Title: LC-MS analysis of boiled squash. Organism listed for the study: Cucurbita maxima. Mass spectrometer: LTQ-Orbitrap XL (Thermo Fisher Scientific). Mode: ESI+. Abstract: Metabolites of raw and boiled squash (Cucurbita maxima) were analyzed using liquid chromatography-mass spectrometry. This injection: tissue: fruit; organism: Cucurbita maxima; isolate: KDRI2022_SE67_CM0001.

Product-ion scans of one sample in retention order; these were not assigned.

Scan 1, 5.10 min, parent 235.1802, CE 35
86.0621|100,87.0462|5,217.1525|5

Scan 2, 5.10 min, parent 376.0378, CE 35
307.9423|100,308.9853|7

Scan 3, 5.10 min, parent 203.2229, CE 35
72.0032|14,98.0423|11,112.0888|61
115.1274|46,116.1263|3,129.1388|36
130.1569|3,132.1587|100,138.1395|4
163.1168|2,186.2231|73,187.2029|8

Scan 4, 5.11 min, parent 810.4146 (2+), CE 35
665.9835|13,679.8074|40,680.4178|12
722.4813|14,727.6489|5,736.4756|100
787.9660|17,793.5217|6,994.4451|5
1065.4609|10,1164.5248|25,1165.5173|6
1221.4878|10,1222.6473|5

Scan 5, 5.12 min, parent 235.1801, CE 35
86.0625|100,87.0739|6,217.1569|7

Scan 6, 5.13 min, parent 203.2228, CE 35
72.0722|12,112.1127|61,115.1004|50
116.0847|4,129.1085|36,130.0596|2
132.1454|100,133.1234|8,138.1497|4
186.1855|75,187.2163|9

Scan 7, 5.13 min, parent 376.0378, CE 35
307.9502|100,309.0554|8

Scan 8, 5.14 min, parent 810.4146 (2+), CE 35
666.0317|17,679.9234|61,722.5164|13
736.3414|100,736.9551|21,787.9793|21
793.0840|11,801.6966|8,994.3798|6
1065.4338|11,1164.4934|28,1165.4397|7
1221.4989|12,1222.6069|4

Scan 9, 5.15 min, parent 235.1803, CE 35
86.0548|100,87.0681|5,217.1536|6

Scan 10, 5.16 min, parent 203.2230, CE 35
72.0371|13,98.0839|9,112.0587|62
113.1436|5,115.0891|49,116.1346|3
129.1038|36,130.0939|3,132.1368|100
133.1606|7,138.1086|4,186.2007|70
187.1676|8

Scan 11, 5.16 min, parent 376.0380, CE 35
307.9341|100,308.9308|4

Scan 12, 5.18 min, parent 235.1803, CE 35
86.0670|100,87.0644|5,217.1711|5

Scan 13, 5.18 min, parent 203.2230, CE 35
72.0272|14,98.0404|10,112.0658|63
113.1174|4,115.1045|47,116.1138|3
129.1177|37,132.1326|100,133.1653|7
138.1202|4,186.1841|73

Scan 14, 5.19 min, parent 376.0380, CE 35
307.9729|100,309.0752|5

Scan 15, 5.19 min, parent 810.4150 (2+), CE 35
665.9747|16,679.9155|62,722.5554|15
736.3273|100,736.9625|19,787.7930|16
788.4808|4,793.2139|11,801.6662|6
994.3707|6,1065.4253|11,1164.4885|30
1165.6190|5,1221.4592|12

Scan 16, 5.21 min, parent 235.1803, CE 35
86.0470|100,87.0520|5,217.2178|3

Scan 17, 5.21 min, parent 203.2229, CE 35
72.0697|14,98.0441|11,112.1186|59
113.1366|5,115.1153|49,116.1028|3
129.1241|35,130.1080|3,132.1531|100
133.1328|8,138.0878|3,186.1828|71
187.1851|8

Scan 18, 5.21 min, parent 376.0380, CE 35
307.9151|100,308.9872|3

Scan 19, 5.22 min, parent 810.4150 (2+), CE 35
665.8515|14,666.4969|3,679.9263|50
722.5111|13,736.4116|100,787.9623|18
793.2230|10,801.6093|6,994.4089|5
1065.4011|11,1164.5531|23,1165.5122|5
1221.4327|11,1222.4629|3

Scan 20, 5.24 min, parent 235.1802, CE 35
86.0275|100,87.1126|5,217.1326|2

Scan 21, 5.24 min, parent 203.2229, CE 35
72.0298|13,98.0424|10,112.0848|63
113.1180|5,115.0820|51,129.1153|35
130.1554|3,132.1125|100,133.1549|7
186.1812|71,187.2407|6

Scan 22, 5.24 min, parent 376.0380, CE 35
207.0562|4,290.8202|19,307.9792|100
309.0206|4

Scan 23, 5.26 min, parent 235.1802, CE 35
86.0424|100,87.0931|6

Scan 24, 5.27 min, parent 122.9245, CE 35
72.8594|33,81.1473|27,82.0803|33
88.1212|46,100.5895|57,102.5858|100
105.2182|31,114.6360|44

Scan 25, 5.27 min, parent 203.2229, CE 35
72.0833|15,98.1090|9,112.1068|60
115.1335|47,116.1383|4,129.1281|31
132.1100|100,186.1990|72

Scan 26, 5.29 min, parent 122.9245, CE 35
88.1065|100,104.1250|21

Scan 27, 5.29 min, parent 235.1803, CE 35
86.0549|100,87.0924|5

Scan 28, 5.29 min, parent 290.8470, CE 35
122.8662|4,206.8557|100

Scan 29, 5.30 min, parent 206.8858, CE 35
122.8513|100

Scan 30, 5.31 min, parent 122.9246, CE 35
67.1869|75,78.9187|100,88.0307|57
